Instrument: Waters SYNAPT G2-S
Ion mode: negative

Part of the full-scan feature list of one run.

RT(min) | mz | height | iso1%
2.12 | 258.135 | 1.7e3 | -
2.12 | 339.155 | 1.6e3 | -
2.12 | 413.146 | 1.4e3 | -
2.12 | 317.034 | 1.4e3 | -
2.12 | 399.179 | 9.5e2 | -
2.12 | 217.987 | 6.1e2 | -
2.12 | 201.114 | 5.8e2 | -
2.12 | 352.105 | 5.8e2 | -
2.12 | 336.112 | 5.6e2 | -
2.12 | 343.067 | 4.7e2 | -
2.12 | 775.213 | 4.5e2 | -
2.13 | 270.991 | 4.1e3 | -
2.13 | 241.119 | 2.7e3 | -
2.13 | 157.050 | 2.7e3 | -
2.13 | 287.056 | 2.5e3 | -
2.13 | 435.129 | 2.3e3 | -
2.13 | 260.023 | 1.5e3 | -
2.13 | 291.018 | 1.5e3 | -
2.13 | 200.093 | 1.4e3 | -
2.13 | 355.104 | 1.4e3 | -
2.13 | 191.034 | 1.3e3 | -
2.13 | 239.070 | 1.1e3 | -
2.13 | 349.151 | 7.4e2 | -
2.13 | 187.097 | 4.3e2 | -
2.15 | 176.002 | 3.4e3 | -
2.15 | 447.093 | 2.4e3 | 15
2.15 | 335.135 | 2.3e3 | -
2.15 | 391.125 | 2.2e3 | -
2.15 | 315.018 | 2.2e3 | -
2.15 | 172.098 | 1.9e3 | -
2.15 | 100.004 | 1.5e3 | -
2.15 | 289.002 | 1.4e3 | -
2.15 | 369.082 | 1.3e3 | -
2.15 | 257.103 | 7.7e2 | -
2.15 | 551.177 | 6.7e2 | -
2.15 | 405.177 | 4.4e2 | -
2.17 | 359.099 | 4.1e3 | -
2.17 | 377.145 | 3.9e3 | -
2.17 | 255.089 | 3.5e3 | -
2.17 | 405.214 | 3.5e3 | -
